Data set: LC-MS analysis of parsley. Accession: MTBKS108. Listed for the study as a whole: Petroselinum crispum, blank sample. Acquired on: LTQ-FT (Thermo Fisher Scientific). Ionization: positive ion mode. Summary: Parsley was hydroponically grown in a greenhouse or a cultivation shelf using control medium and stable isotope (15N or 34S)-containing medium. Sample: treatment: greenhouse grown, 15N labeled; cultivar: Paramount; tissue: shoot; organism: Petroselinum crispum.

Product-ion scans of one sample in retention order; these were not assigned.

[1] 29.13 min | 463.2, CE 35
135.0 41
167.0 999
195.1 48
218.9 220
220.1 74
236.8 46
287.1 196
296.8 70
301.0 86
329.3 23
345.1 48
362.9 63
363.8 21
381.0 111
382.1 51
426.3 20
444.2 219
445.3 199

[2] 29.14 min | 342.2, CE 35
116.9 92
134.9 999
163.1 26
296.1 55
296.8 304
314.4 56
324.1 50
324.7 70

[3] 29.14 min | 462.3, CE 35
166.0 60
195.0 101
207.0 48
218.9 916
236.4 25
237.0 93
327.3 21
345.1 212
363.2 172
381.1 421
426.3 77
444.1 999
453.3 38

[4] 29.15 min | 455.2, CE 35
437.3 999

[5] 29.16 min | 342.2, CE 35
116.9 127
135.0 999
162.6 29
180.3 23
296.2 87
296.9 266
314.4 78
323.4 23
324.4 101

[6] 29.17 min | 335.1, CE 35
127.0 138
137.0 262
149.0 63
155.2 133
172.8 629
191.0 88
215.2 70
245.2 87
248.7 61
263.2 72
272.0 56
275.0 92
287.5 60
288.8 263
291.1 72
298.2 67
299.1 205
303.1 72
315.7 105
317.0 999
325.4 184
328.2 60

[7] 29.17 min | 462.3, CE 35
166.1 77
195.2 77
207.0 31
218.5 59
219.1 671
236.1 30
236.9 70
269.3 21
345.2 163
363.1 118
380.4 64
381.1 330
426.3 115
444.1 999

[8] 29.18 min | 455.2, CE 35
275.1 31
293.1 25
437.2 999

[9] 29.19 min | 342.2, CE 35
116.9 133
135.0 999
163.0 24
282.2 21
296.1 89
296.9 299
314.4 70
324.4 136
333.3 32

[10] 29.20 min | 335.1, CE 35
130.8 64
137.1 667
138.0 225
155.0 261
173.1 607
191.0 132
215.1 80
217.0 106
244.9 174
249.0 100
256.2 64
261.0 69
275.0 87
280.6 61
288.1 120
289.2 228
298.6 147
299.3 124
303.1 98
316.4 573
317.2 999
326.0 78

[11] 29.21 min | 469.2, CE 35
149.2 47
163.0 65
167.0 999
221.1 33
234.6 34
253.0 203
271.2 130
272.0 59
281.3 53
289.1 109
303.0 57
307.1 182
313.3 47
314.7 30
319.0 30
321.1 172
339.0 47
351.1 638
415.2 48
433.2 105
441.2 37
451.1 473

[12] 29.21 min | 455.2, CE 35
293.2 31
437.2 999

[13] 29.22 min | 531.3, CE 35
167.1 999
193.0 21
329.0 26
369.1 23
451.3 37
469.0 26
513.0 224

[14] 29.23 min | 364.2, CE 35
107.1 52
121.1 55
148.7 53
167.1 482
180.1 48
185.0 999
195.1 65
202.1 162
243.9 62
273.9 52
278.0 123
283.1 69
290.1 49
303.7 49
311.2 93
329.1 34
330.2 46
346.1 323
347.0 159
348.7 50
350.1 36
354.9 101

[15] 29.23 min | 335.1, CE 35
137.0 999
138.0 152
155.0 107
172.4 176
173.1 435
190.9 148
195.0 80
203.1 82
213.1 115
216.1 96
217.2 70
244.1 84
245.1 169
247.2 95
275.1 77
276.1 145
288.9 244
299.2 132
303.1 70
316.1 422
317.2 995
328.8 109

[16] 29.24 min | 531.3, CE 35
167.1 999
185.0 22
329.2 28
333.1 23
349.1 27
368.9 45
468.9 27
487.3 31
495.1 22
513.0 236
519.6 29

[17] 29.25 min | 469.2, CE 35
149.0 42
163.0 54
167.1 999
180.8 37
253.1 134
271.1 144
272.1 42
289.0 118
290.0 143
299.2 40
307.0 267
313.3 48
321.0 38
332.1 61
339.3 135
347.1 52
351.1 659
407.3 49
415.2 59
433.1 91
448.7 64
451.2 640

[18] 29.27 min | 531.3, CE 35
167.0 999
329.2 35
333.3 21
365.1 26
369.0 53
413.2 32
451.2 22
469.1 56
512.6 37
513.2 190

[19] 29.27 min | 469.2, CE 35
162.9 78
167.0 999
235.2 70
253.1 251
271.2 184
289.0 144
307.2 372
313.1 84
317.1 45
331.3 61
336.9 90
339.1 117
351.2 919
383.0 59
392.9 50
395.7 39
409.0 42
415.2 82
423.3 67
433.1 109
451.2 690
459.9 88

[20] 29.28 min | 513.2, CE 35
167.0 999
333.1 32
351.2 37
381.0 20
383.3 34
394.9 44
495.2 114
501.8 22

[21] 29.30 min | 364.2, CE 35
120.9 29
149.0 71
166.9 419
178.8 34
185.0 999
202.1 25
230.1 29
234.2 48
241.3 51
277.8 25
292.8 30
310.8 39
318.2 35
319.2 91
320.1 147
323.1 25
328.3 81
329.1 77
346.2 288
347.1 65
350.2 97
355.8 69

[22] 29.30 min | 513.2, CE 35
149.0 21
167.0 999
334.2 26
337.1 20
351.1 41
395.0 55
453.6 22
469.1 25
495.2 89

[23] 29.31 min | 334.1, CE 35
136.9 999
180.0 37
288.1 21
316.2 41

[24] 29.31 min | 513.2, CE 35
156.8 46
165.9 72
167.1 999
168.1 380
266.2 40
313.1 290
342.2 32
350.9 31
352.2 50
353.1 36
356.0 44
359.9 74
389.5 86
396.0 119
396.7 68
434.3 47
468.1 49
471.4 74
478.9 104
483.6 38
496.0 119
505.7 63

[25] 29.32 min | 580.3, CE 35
239.1 999
400.8 81

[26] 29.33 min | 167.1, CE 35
121.0 999
148.9 55

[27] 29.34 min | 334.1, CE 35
136.9 999
180.0 23
316.2 58

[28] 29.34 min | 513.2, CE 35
167.0 999
333.1 25
334.0 22
337.2 30
351.1 24
365.6 21
383.4 26
395.2 29
469.0 40
495.1 122

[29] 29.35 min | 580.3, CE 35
239.1 999
400.8 96
562.4 23

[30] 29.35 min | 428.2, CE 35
145.0 52
162.9 135
217.1 28
249.1 29
266.1 24
302.9 44
320.2 220
321.0 908
338.8 999
356.2 28
392.4 24
410.3 64
419.1 23

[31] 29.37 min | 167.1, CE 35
120.9 999
148.9 51

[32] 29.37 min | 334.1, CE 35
136.9 999
156.9 25
180.1 27
316.1 38

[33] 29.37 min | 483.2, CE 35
167.0 999
231.2 21
257.1 33
303.1 24
312.5 24
313.2 159
317.1 21
321.3 62
344.9 28
364.7 21
365.4 44
385.3 25
393.3 43
411.2 22
429.2 21
437.2 36
447.1 96
465.1 423

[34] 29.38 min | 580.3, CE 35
239.1 999
401.0 94
562.5 32

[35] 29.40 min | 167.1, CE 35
121.0 999
148.9 48

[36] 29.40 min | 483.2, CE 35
167.0 999
170.8 22
235.1 38
285.4 25
303.2 59
309.2 28
313.2 59
314.3 26
320.9 126
339.3 27
350.4 22
351.0 78
363.1 37
365.0 84
401.9 34
410.9 37
429.2 45
434.2 26
439.3 30
447.2 67
465.1 381
474.0 31

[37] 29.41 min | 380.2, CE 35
114.0 78
137.0 151
145.2 66
165.1 104
173.1 387
174.1 73
183.2 168
218.2 258
261.2 677
262.2 296
264.2 65
290.3 79
303.3 86
313.5 82
318.5 203
321.3 68
334.0 259
345.1 80
353.3 92
361.8 999
362.4 445
371.3 126

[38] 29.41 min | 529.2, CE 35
153.1 80
165.1 69
167.0 999
182.8 45
201.0 343
349.2 24
353.3 33
361.5 47
367.1 42
407.0 20
410.6 23
469.0 45
498.4 21
511.2 87
520.5 24

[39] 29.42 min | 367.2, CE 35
159.1 51
167.1 147
187.1 63
192.0 295
203.2 69
204.5 64
205.2 673
213.4 61
219.2 388
231.2 235
237.4 79
245.0 40
266.9 41
307.1 60
321.1 198
323.2 40
326.0 108
331.2 282
332.0 70
338.8 76
349.1 999
358.1 125

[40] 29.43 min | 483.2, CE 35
148.9 24
167.1 999
235.0 24
285.3 27
301.6 25
303.1 46
313.1 53
315.0 25
320.3 34
321.3 26
335.1 28
351.1 36
365.2 32
447.2 94
465.2 197

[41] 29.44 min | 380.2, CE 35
165.2 255
173.1 372
183.1 447
189.2 258
190.1 380
192.3 246
217.1 343
218.1 968
231.2 297
258.3 190
261.1 999
262.1 297
275.3 260
291.6 258
303.4 284
319.2 297
345.1 253
361.4 644
362.2 890
363.2 319
370.6 189
371.2 348

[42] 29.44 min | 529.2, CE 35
153.1 99
165.1 32
167.1 999
183.1 36
197.3 22
201.0 353
345.1 24
362.9 71
367.3 23
468.4 44
493.3 24
509.2 27
511.1 55

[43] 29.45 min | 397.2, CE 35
117.3 36
201.2 41
215.3 62
216.7 29
233.2 48
235.0 319
247.2 62
249.2 113
259.1 38
263.0 31
267.1 316
289.2 51
307.0 42
317.4 35
332.8 35
334.8 82
337.3 176
351.2 63
355.2 43
361.3 208
379.2 999
388.3 54

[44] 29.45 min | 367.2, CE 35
109.2 59
120.7 60
167.1 71
175.0 84
187.9 76
191.0 85
192.1 276
193.0 55
205.2 735
219.2 248
221.2 69
231.2 168
272.9 54
277.2 119
308.1 70
312.9 45
321.2 338
322.9 89
331.1 290
349.2 999
351.9 51
358.4 51

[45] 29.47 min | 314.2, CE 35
135.0 203
270.9 35
286.4 57
295.3 26
296.0 134
296.7 999
300.1 24

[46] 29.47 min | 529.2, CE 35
153.2 27
165.0 76
167.0 999
201.0 444
347.3 20
361.2 30
363.1 30
367.2 40
468.8 25
497.3 39
504.9 23
511.1 67

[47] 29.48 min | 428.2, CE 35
145.0 59
162.9 166
217.0 45
235.1 49
302.8 58
310.0 25
320.0 84
320.8 999
338.3 262
338.9 710
356.1 32
375.1 21
409.5 26
410.2 42

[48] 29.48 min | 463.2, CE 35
134.9 44
167.0 999
168.1 677
221.3 22
287.3 47
288.2 34
296.7 23
297.6 71
301.0 40
326.2 34
446.3 51
447.3 21
455.1 41

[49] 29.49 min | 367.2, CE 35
121.0 61
167.1 131
187.1 121
187.9 121
189.2 61
192.1 406
201.3 115
202.8 65
205.1 526
219.1 674
231.0 204
249.1 62
321.0 85
329.3 76
331.3 130
337.0 254
339.4 55
349.2 999
350.4 80
352.7 101
355.3 190
358.0 170

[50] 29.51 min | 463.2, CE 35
135.1 21
167.0 999
168.1 698
288.0 70
296.9 46
297.8 69
301.0 29
446.2 41
447.0 25
455.4 42

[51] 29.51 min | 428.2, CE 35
145.1 45
159.0 22
162.9 146
217.0 53
266.2 41
302.9 99
319.1 38
320.0 77
320.9 999
337.2 26
338.9 994
350.1 32
356.1 54
409.3 43
410.3 66
411.1 24

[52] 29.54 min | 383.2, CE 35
121.1 21
203.1 42
217.0 22
221.2 999
347.1 27
365.2 146

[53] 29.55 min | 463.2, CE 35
135.0 52
149.1 22
167.0 999
168.1 661
287.0 26
288.2 53
296.7 77
297.7 56
301.0 32
446.2 22
460.7 25

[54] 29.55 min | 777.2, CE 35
543.1 24
553.0 22
559.3 49
571.1 385
577.1 25
629.2 42
646.6 104
647.2 999
701.1 171
759.2 98

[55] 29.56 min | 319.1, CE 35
139.1 22
157.0 999
163.1 25
185.0 49
197.0 33
199.1 44
205.1 33
221.1 21
229.1 81
231.0 33
236.7 22
255.1 42
259.1 47
273.2 74
275.2 55
278.0 27
283.0 44
289.2 21
291.1 27
301.1 405
309.6 34

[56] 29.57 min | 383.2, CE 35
116.7 22
203.0 38
221.1 999
329.5 29
347.3 33
365.2 185

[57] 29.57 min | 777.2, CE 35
543.0 25
553.1 22
559.2 49
571.1 316
629.1 27
647.1 999
683.1 29
701.2 147
759.2 86

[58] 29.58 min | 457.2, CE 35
162.9 48
167.1 59
185.1 62
213.0 66
241.2 98
259.2 49
277.1 72
290.9 46
295.1 410
303.3 60
320.9 217
323.1 120
325.1 183
337.3 66
338.5 327
339.2 699
374.3 76
399.1 128
403.2 77
413.1 219
421.2 158
439.2 999

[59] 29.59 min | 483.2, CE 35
166.4 72
167.0 999
168.2 635
248.1 97
256.2 191
280.3 175
304.5 170
314.2 231
318.1 99
321.2 158
322.3 185
338.1 65
340.5 110
344.4 110
354.3 141
364.2 100
384.2 86
404.3 66
442.9 73
466.0 961
467.0 130
477.4 280

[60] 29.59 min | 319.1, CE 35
139.0 31
157.1 999
179.2 23
185.2 65
199.0 27
205.1 26
229.1 56
253.0 31
255.0 38
260.9 27
273.0 98
275.1 26
283.3 23
289.1 21
291.1 20
301.0 421

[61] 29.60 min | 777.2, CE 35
517.2 23
543.1 32
553.1 30
559.2 37
571.1 310
629.2 30
647.1 999
683.1 24
701.1 139
759.1 70

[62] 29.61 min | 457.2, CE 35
161.7 141
162.7 205
167.0 128
212.9 70
231.4 70
241.3 204
277.2 237
281.1 101
295.1 173
302.8 135
321.0 150
324.8 128
325.5 254
337.2 109
339.0 422
351.3 107
384.9 91
413.2 79
419.2 71
421.2 255
439.1 999
443.5 73

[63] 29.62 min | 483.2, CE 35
167.1 999
168.0 850
218.0 101
248.0 134
269.2 69
310.2 89
313.2 92
322.0 252
335.9 72
352.3 83
354.2 67
364.1 69
375.2 112
411.4 72
439.3 162
448.2 115
451.5 142
454.3 203
460.1 94
465.6 108
466.2 392
472.9 342
